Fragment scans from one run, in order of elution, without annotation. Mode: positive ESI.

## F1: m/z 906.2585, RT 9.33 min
221.0847 4
261.2210 2
266.9991 2
281.0533 6
285.2210 3
339.2847 3
341.0177 7
355.0688 18
429.0897 20
525.4613 2
543.4788 3
552.5045 4
575.4960 2
576.5054 6
577.5181 7
578.5234 10
590.5243 2
597.4730 2
599.5066 14
603.5168 2
603.5421 7
605.4907 2
605.5418 2
606.4818 7
614.4905 5
631.4900 7
632.5008 11
649.5255 3
651.1381 3
863.7495 5
870.7275 10
870.7623 8
881.7578 30
888.7256 7
889.2352 5
906.2581 100

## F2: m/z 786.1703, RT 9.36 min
184.0728 39
262.2634 29
263.2570 69
264.2695 7
264.2833 15
265.2726 68
266.2727 25
267.2786 10
280.2605 15
281.2662 10
502.4839 34
503.5066 92
504.4992 20
505.5118 27
599.4973 100
600.5099 7
601.5336 22
625.5240 15
773.6530 17

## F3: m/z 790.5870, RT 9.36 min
135.1177 1
155.1438 2
229.1806 1
245.2267 2
261.2220 1
262.2263 1
263.2375 4
264.2410 4
265.2477 2
338.2794 1
489.3941 7
490.3979 18
491.4078 53
492.4137 100
493.4165 86
494.4290 7
495.4330 5
517.4199 2
518.4296 2
519.4338 3
520.4460 2
521.4468 2
572.4739 2
573.4794 4
574.4936 2
575.4941 3
577.5086 1
599.5029 12
600.5068 52
601.5110 85
602.5222 13
603.5255 21
755.6461 5
772.6528 4
773.6561 49
788.1702 4

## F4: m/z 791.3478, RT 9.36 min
81.0742 2
95.0872 2
121.1033 2
123.1198 2
155.1446 2
229.1854 2
245.2293 2
261.2247 2
262.2246 2
263.2358 5
264.2449 3
265.2481 3
337.2701 2
338.2751 4
489.3913 6
490.3979 14
491.4081 52
492.0172 2
492.4133 96
493.4171 100
494.4229 13
495.4350 6
518.4313 5
519.4326 3
573.4647 2
574.4868 3
575.4923 3
599.5059 9
600.5065 44
601.5107 85
602.5167 19
603.5283 22
604.5300 4
755.6454 2
773.6574 40
774.6569 12

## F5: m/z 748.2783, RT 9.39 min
109.1003 2
123.1170 3
137.1286 5
151.1488 3
155.1436 10
183.1751 8
211.2052 14
239.2413 6
256.2683 2
313.2780 5
385.2746 2
439.3794 68
439.4146 2
465.9423 2
467.4090 100
495.4390 90
521.8286 3
523.4760 49
523.5104 6
551.4874 2

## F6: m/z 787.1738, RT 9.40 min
149.1353 2
184.0739 35
251.2316 6
262.2492 5
262.2619 13
264.2703 100
266.2509 7
268.2648 31
312.2876 7
439.3684 8
439.4009 21
489.3905 13
489.4120 18
491.4099 35
502.4938 26
506.5014 18
513.3851 9
515.4279 5
523.4733 55
551.4924 37
599.4968 41
601.5296 5
603.5258 39
771.6349 17

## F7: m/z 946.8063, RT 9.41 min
261.2195 4
277.2173 12
279.2295 4
337.2743 5
491.3759 9
531.4069 4
575.4988 10
597.4861 10
599.5005 38
601.5173 34
602.5273 5
603.5303 21
613.4828 27
613.5163 13
615.4954 83
617.5028 26
617.5444 100
619.5667 4
627.5195 5
629.5107 32
631.5294 20
641.5120 7
647.5229 5
664.4955 4
773.6606 4
787.6434 5
811.6696 5
826.6552 11
867.7516 4
869.7207 6
877.7561 4
893.7558 25
895.7703 69
911.7653 75
914.7531 9
928.7993 24

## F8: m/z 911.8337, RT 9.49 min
263.2399 1
277.2173 3
575.5011 4
576.5023 1
579.5258 1
580.5410 3
581.5430 2
582.5458 2
590.4878 1
591.4943 2
599.5040 46
600.5069 100
601.5203 4
602.5255 1
603.5353 5
604.5310 2
613.4805 4
614.4868 6
615.4990 5
617.5162 2
619.5197 3
620.5341 3
629.5092 4
629.5392 2
631.4949 2
631.5256 2
655.4924 4
858.7590 1
860.7600 1
876.7151 2
876.7706 2
893.7191 2
893.7715 4
893.8353 1
894.7264 30
897.7407 3

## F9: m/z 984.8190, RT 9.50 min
203.1820 2
265.2533 1
311.2380 2
313.2537 2
329.2501 2
337.2823 1
339.2905 3
341.3054 1
465.3582 3
503.3723 1
577.5134 1
601.5210 2
603.5354 29
604.5443 1
605.5445 3
615.4974 1
629.5522 1
630.5550 1
631.5687 5
647.5088 1
649.5194 4
651.5341 9
653.5500 1
665.5112 3
667.5306 13
669.5481 2
677.5547 1
745.5968 1
785.6404 1
849.6929 2
931.7738 7
933.7900 21
948.7870 1
949.7884 14
966.8106 7
984.8214 100

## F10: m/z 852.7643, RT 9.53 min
337.2740 7
505.4283 13
507.4475 3
517.4346 3
519.4442 6
522.5259 4
523.4718 13
531.4386 11
533.4484 4
537.4856 26
538.4924 3
543.4410 11
545.4628 9
547.4757 8
551.5017 22
552.5051 12
553.4299 3
555.4372 17
557.4591 4
565.4861 10
565.5262 3
577.5197 5
578.5233 12
579.4962 94
593.5121 27
597.4890 3
599.5055 14
601.5162 5
607.5273 14
621.4843 3
623.5032 5
649.5204 4
770.6355 16
834.7712 6
835.6841 4
852.7556 100

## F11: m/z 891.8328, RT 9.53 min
279.2314 4
280.2353 2
575.5021 10
576.5056 20
577.5176 31
578.5212 58
589.4797 2
590.4827 4
591.4975 25
592.5009 47
593.5126 10
594.5157 17
603.5320 2
604.5359 4
616.5571 1
617.5129 48
618.5164 100
619.5280 1
620.5312 3
874.7549 33
888.9497 2

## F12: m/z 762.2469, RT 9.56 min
264.2704 100
264.2964 5
265.2674 12
266.2741 7
280.2678 20
465.3846 7
502.4899 31
502.5039 17

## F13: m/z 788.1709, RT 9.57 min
184.0751 28
184.0960 8
263.2671 5
264.2676 47
265.2704 46
265.2868 6
266.2754 58
491.4115 4
493.4284 66
503.3929 17
503.4926 26
504.5027 26
505.4188 13
505.5124 39
575.5110 5
769.6019 5
769.6373 100

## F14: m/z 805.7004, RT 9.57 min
59.0657 10
121.1030 8
123.1180 5
135.1187 9
137.1338 6
149.1338 5
151.1501 4
155.1444 15
161.1341 5
163.1505 5
175.1491 4
183.1761 6
229.1809 7
237.2216 5
245.2261 7
247.2426 9
263.2376 20
265.2547 21
319.2661 6
337.2739 11
339.2881 10
491.4083 82
493.4233 88
517.4250 23
519.4391 67
521.4539 8
545.4562 34
547.4689 33
573.4865 62
575.4995 30
601.5164 100
603.5345 17
773.6636 9
787.7723 15
788.6578 4
805.7018 82

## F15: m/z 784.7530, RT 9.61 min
184.0749 1
262.2545 9
264.2705 29
280.2640 2
500.4841 3
502.4991 19
528.5149 3
546.5278 1
782.2629 1
784.7545 100

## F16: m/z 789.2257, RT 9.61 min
95.0906 3
121.1048 4
184.0732 5
250.2566 12
256.2633 7
262.2523 31
262.2788 5
263.2518 4
264.2699 100
268.2648 7
280.2599 4
280.2764 4
467.4030 10
489.3980 10
491.4084 47
493.4293 64
494.4633 10
495.4409 2
500.4820 10
502.4974 27
506.4921 15
517.4128 13
519.4385 33
573.4864 21
575.5067 29
599.5030 21
601.5212 73
602.5237 8
603.5352 3
770.7484 12
771.6650 23
772.6509 3
773.6530 6

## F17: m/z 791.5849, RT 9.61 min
95.0888 1
121.1027 2
135.1185 1
155.1447 3
245.2269 2
263.2379 5
264.2412 3
265.2540 2
489.3945 3
490.3966 4
491.4101 53
492.4141 73
493.4261 61
494.4291 85
495.4398 5
496.4449 7
517.4255 16
518.4291 27
519.4415 10
520.4451 18
522.4570 3
545.4571 5
546.4598 10
547.4702 4
548.4753 7
573.4881 11
574.4915 26
575.5031 11
576.5070 27
601.5190 36
602.5230 100
603.5337 4
604.5367 12
756.6582 4
774.6682 22
789.1826 4

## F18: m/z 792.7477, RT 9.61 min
155.1443 3
263.2382 5
264.2417 4
265.2509 3
266.2562 2
490.3974 4
491.4089 28
492.4139 69
493.4200 88
494.4291 82
495.4324 73
496.4431 8
497.4466 7
517.4244 7
518.4286 23
519.4335 29
520.4449 13
521.4477 15
545.4557 2
546.4592 8
547.4629 11
548.4752 5
549.4777 6
573.4856 4
574.4913 16
575.4957 28
576.5068 17
577.5104 27
601.5184 13
602.5225 57
603.5262 100
604.5378 7
605.5402 12
757.6607 4
775.6716 26
790.1831 4

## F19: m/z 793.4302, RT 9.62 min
264.2399 6
265.2532 4
339.2914 4
340.3002 4
490.4009 5
491.4097 24
492.4131 63
493.4186 85
494.4288 90
495.4322 79
496.4395 24
497.4479 8
517.4288 9
518.4265 17
518.4532 5
519.4327 30
520.4410 16
521.4484 18
523.4772 5
546.4679 9
547.4703 9
548.4777 9
549.4858 11
574.4894 15
575.4964 26
576.5053 19
577.5109 25
578.5142 10
579.5266 4
601.5217 12
602.5240 57
603.5264 100
604.5360 35
605.5428 14
775.6721 16
776.6803 11

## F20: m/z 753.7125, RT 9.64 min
265.2531 3
451.3726 4
452.3799 5
453.3944 55
454.3965 89
465.3912 8
466.3998 12
467.4106 10
468.4115 19
479.4083 54
480.4113 100
481.4254 10
482.4288 17
493.4253 35
494.4291 66
496.4426 7
507.4383 15
508.4420 28
509.4560 4
510.4615 7
522.4612 9
524.4716 5
535.4720 9
536.4740 22
537.4910 3
538.4910 6
549.4902 10
550.4888 30
563.5027 32
564.5060 98
566.5209 4
577.5201 20
578.5222 81
592.5391 14
606.5477 4
736.6600 5

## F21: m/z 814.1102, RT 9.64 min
95.0884 3
121.1030 4
155.1454 3
169.1582 3
183.1779 5
184.0781 5
262.2515 10
263.2353 9
264.2653 13
265.2725 17
266.2775 6
309.2982 4
467.3929 9
479.4055 53
481.4248 100
491.4075 34
491.4447 4
493.4230 18
505.4193 35
505.8712 4
507.4379 8
507.4500 10
519.4379 84
522.5206 4
529.5142 4
533.4550 39
535.4670 15
541.4281 10
547.4744 27
561.4790 41
561.5016 20
575.5031 39
575.5345 9
589.5128 46
599.4942 5
603.5259 14

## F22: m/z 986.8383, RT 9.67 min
293.2231 1
311.2361 2
329.2444 3
339.2903 3
341.3131 1
527.4146 1
529.4263 2
567.4428 2
577.5100 2
601.5216 2
603.5325 2
605.5487 38
606.5538 2
623.5067 2
625.5215 2
629.5444 2
633.5632 2
641.5199 2
649.5156 2
651.5338 9
653.5507 4
667.5255 13
669.5453 8
671.5804 1
695.5566 3
853.7226 1
868.7512 2
933.7877 7
935.8073 23
950.8222 1
951.7961 11
951.8359 5
968.8239 8
969.6517 4
969.7759 1
986.8326 100

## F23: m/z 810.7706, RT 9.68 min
184.0738 10
239.2367 1
262.2546 9
264.2701 13
308.2950 2
508.4411 1
523.4730 9
528.5145 6
530.5284 9
537.4465 4
549.7656 1
551.5031 100
556.5502 2
579.5366 2
599.4971 1
793.6950 3
799.6918 2
808.1038 1
808.1921 1
810.7673 70

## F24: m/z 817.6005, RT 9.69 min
183.1747 2
245.2263 2
257.2120 2
261.2216 3
262.2248 2
263.2376 5
264.2403 3
337.2741 3
468.4133 2
517.4255 15
518.4289 24
519.4410 77
520.4442 100
521.4552 14
522.4604 21
543.4405 4
544.4440 7
545.4559 5
546.4595 9
547.4717 5
548.4751 9
571.4714 5
572.4755 11
573.4870 4
574.4898 8
575.5029 3
576.5068 5
599.5031 39
600.5069 87
601.5178 9
602.5214 23
628.5368 4
782.6727 7
799.6825 3
800.6840 49
815.1121 5

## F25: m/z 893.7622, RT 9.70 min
281.2481 2
337.2744 2
545.4569 1
546.4592 1
571.4706 7
572.4744 12
573.4865 3
574.4894 4
577.5178 28
578.5217 51
579.5282 3
580.5308 3
591.4956 4
592.5009 7
593.5132 28
594.5164 50
595.4700 4
596.4742 8
597.4853 5
598.4896 9
599.5024 3
600.5044 3
605.5457 1
606.5515 3
613.4825 2
618.5232 1
618.5660 1
619.5280 49
620.5323 100
621.4862 1
622.4887 3
623.5039 1
624.5015 3
858.7091 1
876.7492 18
890.9453 2

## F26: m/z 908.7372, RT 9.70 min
275.2012 6
277.2144 3
339.2899 5
549.4885 4
572.4890 5
575.5019 5
577.5179 45
578.5220 19
579.5388 10
589.4748 3
589.5237 6
591.5331 18
593.5097 10
593.5524 4
594.5176 16
598.4851 4
599.5027 14
601.5123 7
603.5351 11
605.5486 5
606.5357 3
607.4957 6
609.4499 6
609.5086 13
611.4664 20
613.4818 6
617.5457 3
617.5797 3
619.5269 14
620.5266 25
635.5216 21
873.7072 8
873.7891 6
891.7067 100
891.7990 3
893.7260 3

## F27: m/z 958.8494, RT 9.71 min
59.0652 11
283.1983 4
301.2157 5
575.4999 5
577.5253 9
579.5382 15
599.4974 9
601.5192 15
603.5360 11
605.5494 100
613.4702 5
617.5079 8
623.5176 6
625.5312 4
627.5381 6
629.4805 4
629.5504 9
633.5495 9
639.5016 7
641.5203 5
657.5031 5
658.5526 5
659.5343 12
661.5711 12
685.5670 7
870.6675 14
881.7380 8
881.7722 8
905.7497 6
907.7711 15
923.7656 7
923.7951 7
940.7167 5
940.7734 5
941.7361 15
941.8047 6

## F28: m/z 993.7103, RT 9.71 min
116.9684 8
195.0362 100
243.2092 2
342.3056 3
440.3397 2
515.4177 3
577.5145 3
627.5410 6
628.5323 4
643.5341 4
644.5436 7
647.5033 3
681.5731 3
694.5538 4
711.5577 4
751.5459 4
821.6022 3
823.6716 11
824.6881 8
903.7073 4
905.7175 49
905.7536 4
958.7682 11
975.7805 14
975.8144 12
976.8043 7
976.8230 2
976.8509 5
990.6061 5
990.6584 6
993.7110 83

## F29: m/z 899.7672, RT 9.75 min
277.2173 5
279.2318 1
339.2936 1
545.4581 1
547.4681 1
571.4661 1
577.5179 3
579.5380 1
589.4813 1
591.4955 1
593.5141 2
595.4736 1
597.4925 1
599.5063 1
600.5046 1
601.5229 2
602.5240 2
603.5324 12
604.5310 1
605.5483 11
615.4995 24
617.5145 26
618.5225 1
619.5300 8
643.5377 2
773.6295 1
775.6530 1
881.7613 2
882.7517 2
896.9196 2
899.7659 100

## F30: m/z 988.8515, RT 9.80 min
277.2157 4
317.2523 2
337.2751 2
339.2910 2
551.4678 2
575.4848 3
577.5187 2
597.4828 7
599.4789 3
599.4984 2
603.5362 3
606.5563 3
613.4774 19
615.4923 6
615.5102 3
625.5175 7
629.5591 2
641.5267 3
643.5289 5
655.5675 5
657.5833 4
659.5964 22
669.5500 2
671.5638 5
673.5731 14
813.7002 5
853.7158 7
919.7990 3
935.7995 12
935.8685 2
937.8154 29
953.8154 33
970.8021 2
970.8311 5
971.6794 3
988.8482 100

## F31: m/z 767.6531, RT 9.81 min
155.1440 2
239.2381 2
265.2547 3
266.2583 1
465.3954 5
466.3978 8
467.4109 43
468.4146 65
492.8680 1
493.4259 57
494.4294 99
495.4411 8
496.4458 15
521.4562 10
522.4601 25
523.4716 3
524.4741 7
549.4880 11
550.4912 26
551.5040 3
552.5065 8
577.5195 32
578.5229 100
580.5378 3
605.5517 2
606.5541 9
750.6674 4
765.2610 3

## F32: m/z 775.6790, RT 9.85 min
67.0603 1
83.0887 1
95.0886 1
123.1193 1
135.1162 1
137.1319 1
163.1456 1
179.1788 1
183.1764 2
189.1605 1
239.2462 1
245.2265 1
257.2127 2
263.2384 5
265.2528 1
285.2438 1
313.2772 2
339.2853 1
445.4003 3
491.4055 4
491.4256 2
493.3886 1
493.4254 10
495.4396 39
495.8858 1
501.4535 1
519.4395 27
521.4437 4
547.4757 9
549.4948 1
575.5029 28
577.5203 2
603.5251 6
603.5466 1
757.6661 11
775.6768 100

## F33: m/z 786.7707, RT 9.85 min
125.0031 1
135.1217 1
184.0744 10
236.2365 1
247.2430 1
264.2698 28
280.2624 2
282.2838 1
502.4857 3
502.5009 11
516.4994 1
530.5336 4
601.5414 3
614.6336 1
784.2166 1
786.7634 100

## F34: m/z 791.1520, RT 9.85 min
95.0911 10
491.4102 70
493.4221 16
493.4365 22
495.4380 50
519.4424 57
547.4713 59
573.4727 6
573.4895 12
573.5090 12
575.5081 100
601.5186 65
603.5306 18

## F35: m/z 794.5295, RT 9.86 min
95.0881 2
183.1747 3
263.2378 6
264.2419 5
265.2466 2
491.4092 8
492.4123 23
493.4192 25
494.4274 23
495.4385 55
496.4439 95
497.4471 74
519.4388 32
520.4443 94
521.4468 83
522.4579 5
523.4662 5
525.4780 2
547.4706 10
548.4754 37
549.4777 36
550.4919 3
551.4946 3
575.5016 22
576.5059 85
577.5102 100
578.5209 5
579.5253 8
603.5304 6
604.5383 25
605.5410 36
607.5522 2
759.6772 2
776.6843 2
777.6893 6
792.2036 3

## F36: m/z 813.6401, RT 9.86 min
184.0736 18
262.2534 50
263.2547 17
264.2674 30
265.2725 20
287.2384 4
336.3232 3
517.4135 2
519.4240 4
528.5166 2
529.5175 9
530.5255 23
531.5389 23
556.5439 10
557.5526 20
557.5859 2
559.5662 6
585.5732 9
585.5963 2
613.6030 2
613.6501 4
628.5339 18
628.5591 4
797.6635 34
811.1857 3
811.2178 7
813.6368 100

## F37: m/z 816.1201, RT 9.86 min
184.0763 61
262.2557 100
263.2568 62
264.2666 58
265.2694 12
265.2771 8
266.2708 6
505.4953 23
521.4530 35
521.4739 12
530.5161 29
531.5270 29
532.5366 23
558.5463 63
559.5779 18
575.5063 18
585.5751 12
601.5137 25
614.6132 13

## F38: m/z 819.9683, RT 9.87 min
121.1025 3
123.1180 2
135.1178 3
183.1750 4
245.2270 4
257.2113 3
263.2377 12
264.2407 6
265.2531 4
266.2563 2
319.2632 2
339.2897 3
519.4387 67
520.4426 80
521.4537 75
522.4572 82
523.4647 3
524.4766 4
545.4550 28
546.4585 49
547.4700 36
548.4729 60
549.4849 2
550.4907 4
573.4863 33
574.4893 62
575.5016 24
576.5043 47
601.5162 60
602.5204 100
603.5364 4
604.5338 8
630.5516 2
784.6882 9
802.6974 34
817.1257 6

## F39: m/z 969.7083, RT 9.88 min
116.9703 7
133.1059 5
195.0360 100
203.1775 8
269.2252 11
287.2396 11
313.2482 13
337.2707 8
361.2737 13
601.5220 10
602.5278 10
603.5330 36
604.5380 59
605.5430 6
619.5399 11
621.4875 19
621.5339 12
622.4998 15
623.4966 26
624.5062 42
630.5518 8
647.4962 48
647.5264 16
648.5084 92
651.5201 12
652.5385 12
655.5620 9
668.5339 9
670.5474 19
671.5011 17
672.4928 13
934.7847 13
952.7449 40
952.7802 7
952.8062 42
966.6895 7

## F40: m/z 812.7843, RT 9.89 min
184.0742 2
262.2544 25
264.2702 5
265.0785 1
308.2901 1
368.3942 1
392.3838 2
444.4153 1
518.4924 1
528.5006 1
530.5247 3
544.4574 1
556.5452 6
558.5580 1
562.5034 1
584.5678 3
584.5916 2
612.6105 11
627.5345 3
630.6104 1
795.6147 1
812.7820 100

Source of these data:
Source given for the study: Homo sapiens/Rattus norvegicus
Method: QTOF positive mode
Project: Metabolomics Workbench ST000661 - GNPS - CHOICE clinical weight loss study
